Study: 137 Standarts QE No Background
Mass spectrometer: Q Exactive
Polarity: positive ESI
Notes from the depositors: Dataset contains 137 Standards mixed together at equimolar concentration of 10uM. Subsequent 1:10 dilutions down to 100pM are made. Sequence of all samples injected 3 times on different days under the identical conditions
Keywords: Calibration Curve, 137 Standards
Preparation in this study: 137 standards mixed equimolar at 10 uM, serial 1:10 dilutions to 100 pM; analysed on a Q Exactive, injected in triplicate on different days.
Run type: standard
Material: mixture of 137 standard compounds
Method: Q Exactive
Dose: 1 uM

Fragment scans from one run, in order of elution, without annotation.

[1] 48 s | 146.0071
134.9198=0.05;125.0108=0.11;124.9898=0.17;123.9918=0.08;116.0056=1.00;115.9841=0.08;114.9866=0.05;107.0004=0.41
97.9953=0.05;87.0447=0.19;86.0043=0.06;81.0178=0.04;79.0219=0.14;78.0142=0.05;76.9992=0.05

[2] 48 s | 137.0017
125.0108=0.07;116.0056=1.00;108.9954=0.05;107.0005=0.44;97.9950=0.05;95.0094=0.05;86.0042=0.28;79.0220=0.03
76.9990=0.14

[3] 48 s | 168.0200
150.9512=0.09;150.0915=0.07;145.9857=0.03;144.9978=0.05;144.9878=0.05;138.0183=1.00;134.9563=0.08;134.9201=0.03
131.0071=0.10;129.0131=0.28;123.9915=0.02;122.0018=0.02;114.9867=0.03;108.0169=0.78;99.0116=0.15;90.0062=0.03
79.0219=0.08;78.0141=0.17

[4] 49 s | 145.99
136.9155=0.02;134.9199=0.06;125.0107=0.09;124.9899=0.12;123.9919=0.06;116.0057=1.00;115.9843=0.08;114.9867=0.05
107.0004=0.34;97.9949=0.05;87.0447=0.18;86.0042=0.07;81.0178=0.05;79.0219=0.16;78.0141=0.04;76.9989=0.03

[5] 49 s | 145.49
135.9194=0.03;134.9200=0.53;125.0109=0.04;124.9900=0.11;123.9918=1.00;116.9095=0.11;116.0057=0.72;115.9841=0.08
114.9865=0.79;107.0005=0.24;105.9815=0.05;90.9483=0.04;87.0446=0.07;86.0044=0.06;81.0178=0.05;80.0254=0.04
79.0219=0.93;78.0141=0.06

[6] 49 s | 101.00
101.0037=1.00;96.0077=0.02;87.0020=0.15;86.0042=0.07;84.0894=0.02;83.0861=0.02;83.0498=0.61;82.0117=0.29
77.9970=0.06

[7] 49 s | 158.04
116.0056=0.11;107.0005=0.04;106.9925=0.03;80.0253=0.67;80.0212=0.21;79.0219=1.00

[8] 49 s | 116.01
107.0004=0.11;95.0094=0.10;93.0373=1.00;86.0042=0.37;79.0221=0.04;76.9990=0.18;75.0268=0.95

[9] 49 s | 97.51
95.0094=0.22;86.0042=1.00;79.0219=0.08;76.9990=0.49

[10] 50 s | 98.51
95.0095=0.23;87.0046=0.10;86.0042=1.00;81.0706=0.05;80.9459=0.02;79.0219=0.07;77.9995=0.02;77.9888=0.02
76.9990=0.50

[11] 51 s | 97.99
95.0094=0.20;87.0047=0.04;86.0042=1.00;79.0219=0.07;76.9990=0.46

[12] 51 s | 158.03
125.0027=0.04;117.0034=0.03;116.0056=0.17;107.0005=0.09;106.9925=0.03;80.0253=0.65;80.0212=0.23;79.0219=1.00

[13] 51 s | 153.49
150.9513=0.55;141.0165=0.04;137.0599=0.05;134.9199=0.03;132.0139=0.04;130.9821=0.63;129.9860=0.06;124.0065=0.03
123.9916=0.05;123.0086=0.31;118.0165=0.04;116.9666=0.09;114.9867=0.05;109.0113=0.16;101.0139=0.07;97.0655=0.03
79.0219=1.00;78.0142=0.04

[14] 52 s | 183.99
168.9618=0.41;167.9544=0.06;166.0863=0.31;166.0179=0.14;153.9932=0.03;150.9511=0.58;144.9880=1.00;139.0072=0.15
137.9772=0.02;134.9203=0.07;123.9917=0.77;114.9865=0.89;113.9641=0.06;105.9812=0.10;79.0219=0.86

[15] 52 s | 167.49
152.9668=0.10;150.9512=0.43;144.9879=0.49;138.0183=1.00;134.9563=0.35;134.9201=0.08;129.0131=0.21;123.9917=0.15
121.0845=0.69;120.0812=0.13;114.9865=0.17;108.0169=0.77;105.9812=0.03;99.0117=0.13;90.9482=0.05;89.9405=0.04
79.0219=0.30;78.0141=0.72

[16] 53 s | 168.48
150.9514=0.05;150.0915=0.06;145.9859=0.04;144.9976=0.05;139.0167=0.24;138.0184=1.00;134.9563=0.04;131.0074=0.31
130.0114=0.06;129.0132=0.28;122.0880=0.03;122.0020=0.09;109.0153=0.17;108.0170=0.77;99.0117=0.15;80.0099=0.04
79.0218=0.05;78.0142=0.11

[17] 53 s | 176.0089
146.0070=0.12;137.0019=0.06;125.0108=0.10;116.0057=1.00;107.0004=0.38;97.9950=0.05;86.0042=0.03;76.9988=0.02

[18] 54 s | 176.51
147.0049=0.02;146.0072=0.11;137.0018=0.07;125.0108=0.10;117.0033=0.11;116.0057=1.00;107.9981=0.04;107.0004=0.42
97.9949=0.05;86.0042=0.04;76.9989=0.03

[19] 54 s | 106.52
95.0498=0.02;95.0094=0.24;91.0548=0.03;90.9484=0.03;86.0042=1.00;79.0549=0.34;79.0219=0.10;76.9990=0.48

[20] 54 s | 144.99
134.9199=0.47;123.9917=1.00;116.9096=0.08;114.9865=0.78;105.9811=0.06;90.9481=0.04;79.0219=0.86

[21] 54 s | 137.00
125.0108=0.07;116.0056=1.00;108.9954=0.04;107.0004=0.42;97.9950=0.05;95.0094=0.06;86.0042=0.25;79.0219=0.03
76.9989=0.14

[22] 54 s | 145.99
134.9199=0.05;125.0107=0.07;124.9899=0.08;123.9916=0.04;116.0056=1.00;115.9843=0.07;114.9865=0.03;107.0004=0.36
97.9949=0.04;87.0447=0.13;86.0043=0.08;81.0178=0.02;79.0219=0.13;78.0141=0.04;76.9989=0.05

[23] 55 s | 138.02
126.0085=0.07;125.0108=0.05;117.0034=1.00;116.0056=0.69;114.9713=0.18;108.9953=0.26;108.0170=0.50;107.9982=0.56
107.0005=0.39;99.9901=0.10;99.0116=0.08;98.9929=0.06;95.0094=0.07;87.0021=0.14;86.0042=0.37;78.9505=0.05
77.9969=0.08;76.9990=0.21

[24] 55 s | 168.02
150.9513=0.09;150.0915=0.06;145.9858=0.04;144.9977=0.06;144.9877=0.06;138.0183=1.00;134.9563=0.07;134.9199=0.04
131.0074=0.09;129.0130=0.31;122.0882=0.04;120.0811=0.07;114.9867=0.03;108.0169=0.72;99.0116=0.13;90.0056=0.03
79.0218=0.07;78.0141=0.17

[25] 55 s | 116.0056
116.0056=0.69;107.0007=0.14;98.0688=0.04;95.0097=0.24;93.0373=0.63;92.9486=0.04;88.0763=0.03;86.0043=1.00
79.0219=0.07;76.9990=0.46;75.0269=0.54

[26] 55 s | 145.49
134.9200=0.49;125.0107=0.05;124.9901=0.09;123.9917=0.72;116.9095=0.08;116.0056=0.76;115.9840=0.09;114.9866=1.00
107.0004=0.43;105.9812=0.10;97.9951=0.06;90.9482=0.05;87.0447=0.05;86.0042=0.06;81.0177=0.04;79.0219=0.90
78.0141=0.05;76.9989=0.03

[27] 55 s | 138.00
126.0085=0.06;125.0106=0.05;117.0034=1.00;116.0056=0.68;114.9712=0.19;108.9952=0.23;108.0169=0.45;107.9982=0.57
107.0004=0.40;99.9902=0.12;99.0116=0.09;98.9927=0.05;95.0094=0.06;87.0021=0.14;86.0042=0.35;78.9504=0.06
77.9969=0.09;76.9989=0.19

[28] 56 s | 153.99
150.9513=0.19;137.0598=0.08;130.9821=1.00;124.0063=0.03;123.9917=0.02;116.9665=0.12;114.9869=0.03;112.9716=0.03
81.0177=0.02;79.0219=0.35

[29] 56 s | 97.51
95.0094=0.22;86.0042=1.00;79.0219=0.07;76.9990=0.46

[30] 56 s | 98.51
95.0095=0.23;87.0046=0.17;86.0042=1.00;81.0706=0.06;80.9458=0.04;79.0219=0.06;77.9994=0.04;77.9886=0.02
76.9990=0.46

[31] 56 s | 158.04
125.0029=0.09;117.0034=0.05;116.0056=0.32;107.9986=0.02;107.0005=0.16;106.9925=0.08;97.0083=0.03;80.0253=0.67
80.0212=0.21;79.0219=1.00

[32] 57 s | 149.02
149.0235=1.00;146.9591=0.05;131.9536=0.04;131.0496=0.01;121.0397=0.02;121.0287=0.12;118.9904=0.05;117.9665=0.01
116.9666=0.47;115.9704=0.03;108.0169=0.03;107.0494=0.03;103.0548=0.05;98.9560=0.06;93.0342=0.01;80.9457=0.12
79.0549=0.02;79.0219=0.05

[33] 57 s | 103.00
102.9996=1.00;95.0497=0.98;85.0504=0.38;85.0445=0.42;84.9605=0.44;80.0049=0.37;75.0447=0.53

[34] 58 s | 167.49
152.9668=0.11;150.9512=0.43;149.0235=0.05;144.9878=0.48;138.0183=0.90;134.9563=0.35;134.9199=0.09;129.0131=0.24
123.9918=0.12;121.0845=1.00;120.0811=0.18;116.9666=0.06;114.9865=0.18;108.0169=0.69;99.0116=0.13;90.9482=0.05
79.0219=0.34;78.0141=0.89

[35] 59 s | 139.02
121.0289=0.16;118.0020=1.00;117.0036=0.25;116.0055=0.16;115.9704=0.90;109.9928=0.08;109.0154=0.26;109.0103=0.08
108.9968=0.52;108.0169=0.19;107.9984=0.14;107.0003=0.08;97.9597=0.10;88.0006=0.27;86.0044=0.08;79.9496=0.25
79.0219=0.22;78.9954=0.11

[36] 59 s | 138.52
118.0019=0.58;117.0034=1.00;116.0057=0.49;115.9704=0.57;114.9713=0.24;109.9929=0.13;108.9967=0.35;108.0170=0.47
107.9983=0.56;107.0004=0.29;95.0095=0.08;88.0007=0.13;87.0022=0.17;86.0042=0.31;79.9496=0.10;79.0219=0.12
77.9969=0.09;76.9990=0.17

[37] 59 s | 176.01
146.0070=0.12;137.0018=0.06;125.0108=0.09;116.0057=1.00;107.0004=0.37;97.9950=0.05;86.0042=0.02

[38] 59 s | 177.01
149.0234=0.03;147.0049=0.12;146.0071=0.06;137.9995=0.10;137.0017=0.04;126.0087=0.06;125.0109=0.06;117.0034=0.76
116.9665=0.20;116.0056=1.00;107.9982=0.42;107.0004=0.53;98.9927=0.05;97.9950=0.06;86.0042=0.04;80.9459=0.03
79.0220=0.03;76.9988=0.04

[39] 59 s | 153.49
150.9513=0.43;141.0162=0.04;137.0599=0.04;132.0141=0.03;130.9821=1.00;129.9856=0.08;123.9918=0.03;123.0086=0.30
121.0288=0.03;118.0163=0.05;116.9666=0.13;114.9866=0.04;112.9717=0.04;109.0115=0.12;101.0140=0.07;97.0655=0.03
79.0220=0.82;78.0141=0.04

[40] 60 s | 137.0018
125.0108=0.08;116.0056=1.00;108.9953=0.04;107.0004=0.39;97.9951=0.05;95.0094=0.06;86.0042=0.27;79.0219=0.03
76.9989=0.13

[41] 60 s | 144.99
134.9199=0.45;123.9918=1.00;122.0196=0.03;121.9665=0.02;116.9097=0.07;114.9866=0.70;105.9810=0.05;90.9483=0.03
79.0219=0.81

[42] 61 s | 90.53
88.0050=0.62;88.0009=0.14;86.0043=1.00;79.0185=0.27;78.9955=0.10;76.9991=0.49

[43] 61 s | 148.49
146.9592=0.10;131.9539=0.06;130.9671=0.03;121.9663=0.06;121.0386=0.05;121.0289=0.35;118.9905=0.15;118.0019=0.03
116.9666=1.00;115.9703=0.23;114.9712=0.07;98.9561=0.13;97.9597=0.02;81.9537=0.02;80.9457=0.28;79.9499=0.05
79.0220=0.09;78.0141=0.03

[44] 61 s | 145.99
134.9199=0.04;125.0107=0.10;124.9894=0.06;123.9917=0.05;116.0057=1.00;115.9845=0.05;114.9862=0.03;107.0005=0.37
97.9947=0.05;87.0448=0.08;86.0043=0.06;81.0178=0.03;79.0221=0.10;78.0141=0.03;76.9989=0.05

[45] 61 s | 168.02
150.9512=0.10;150.0916=0.10;144.9978=0.07;144.9878=0.09;139.9821=0.05;138.0183=1.00;134.9565=0.09;134.9200=0.05
131.0072=0.09;129.0130=0.27;123.9921=0.03;120.0812=0.04;116.9665=0.06;114.9865=0.03;108.0169=0.74;99.0116=0.13
79.0219=0.09;78.0141=0.20

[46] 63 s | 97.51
95.0094=0.20;86.0042=1.00;79.0219=0.07;76.9990=0.45

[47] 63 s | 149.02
149.0235=1.00;146.9589=0.04;139.0086=0.01;131.9533=0.02;121.9665=0.01;121.1013=0.01;121.0287=0.15;118.9998=0.01
118.9905=0.03;117.9662=0.01;116.9665=0.31;115.9703=0.03;114.9708=0.01;98.9559=0.05;93.0704=0.01;80.9457=0.09
79.9496=0.02;79.0220=0.01

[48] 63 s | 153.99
150.9512=0.12;137.0600=0.06;130.9821=1.00;124.0061=0.03;123.0088=0.02;116.9665=0.12;112.9715=0.05;79.0219=0.19

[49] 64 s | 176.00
146.0071=0.12;137.0017=0.06;125.0108=0.10;116.0056=1.00;107.0004=0.37;97.9949=0.05;86.0042=0.03

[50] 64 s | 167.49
152.9668=0.15;150.9512=0.53;150.0916=0.05;149.0239=0.06;144.9879=0.56;139.9818=0.07;138.0183=1.00;134.9563=0.45
134.9201=0.12;129.0131=0.24;123.9916=0.17;116.9665=0.09;114.9864=0.19;108.0169=0.67;99.0117=0.15;84.9604=0.08
79.0219=0.35;78.0141=0.93

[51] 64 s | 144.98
137.9433=0.02;134.9200=0.46;123.9917=1.00;122.0195=0.05;121.9664=0.02;116.9095=0.05;114.9865=0.74;105.9809=0.04
90.9483=0.03;89.9405=0.03;79.0219=0.80

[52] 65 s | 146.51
137.0114=0.04;134.9202=0.03;125.0108=0.08;124.9902=0.04;123.9917=0.03;117.0032=0.09;116.0057=1.00;115.9843=0.06
114.9867=0.04;108.9957=0.03;107.9981=0.04;107.0004=0.49;97.9951=0.06;87.0448=0.11;86.0042=0.10;79.0219=0.09
78.0141=0.05;76.9988=0.05

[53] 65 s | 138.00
126.0086=0.06;117.0034=1.00;116.0057=0.71;114.9713=0.42;108.9953=0.25;108.0169=0.36;107.9982=0.55;107.0005=0.34
99.9901=0.11;99.0116=0.07;98.9929=0.05;96.9608=0.05;95.0095=0.07;87.0021=0.14;86.0042=0.38;78.9505=0.12
77.9970=0.07;76.9990=0.17

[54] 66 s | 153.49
150.9512=0.26;141.0162=0.02;135.1169=0.04;130.9821=1.00;129.9859=0.10;124.0066=0.02;123.0086=0.23;121.0289=0.04
116.9665=0.12;112.9717=0.04;109.1018=0.03;109.0113=0.11;107.0860=0.02;101.0139=0.05;97.0654=0.03;95.0497=0.02
93.0705=0.02;79.0220=0.51

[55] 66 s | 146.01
125.0108=0.10;124.9900=0.04;116.0057=1.00;115.9841=0.05;114.9866=0.04;107.0004=0.38;95.0095=0.03;87.0447=0.10
86.0041=0.06;79.0220=0.09;76.9991=0.04

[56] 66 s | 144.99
134.9199=0.45;123.9918=1.00;122.0196=0.08;121.9664=0.04;116.9094=0.08;114.9866=0.72;105.9812=0.05;90.9483=0.03
79.0219=0.81

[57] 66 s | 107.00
107.0007=0.03;105.0705=0.02;95.0094=0.22;91.0548=0.04;86.0042=1.00;79.0549=0.38;79.0219=0.07;76.9990=0.46

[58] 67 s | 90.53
88.0049=1.00;88.0004=0.14;87.0048=0.07;86.0041=0.86;79.0184=0.38;78.9956=0.10;76.9992=0.24

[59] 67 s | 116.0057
116.0057=0.67;107.0004=0.52;97.9955=0.04;95.0094=0.22;93.0373=0.67;90.0545=0.04;88.0763=0.04;86.0042=1.00
79.9496=0.06;79.0219=0.10;76.9990=0.42;75.0269=0.77

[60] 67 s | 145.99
134.9203=0.04;125.0109=0.09;124.9903=0.04;123.9919=0.03;116.0057=1.00;115.9841=0.03;114.9866=0.03;107.0005=0.33
97.9953=0.03;87.0447=0.06;86.0043=0.06;79.0219=0.08;78.0141=0.03;76.9988=0.04
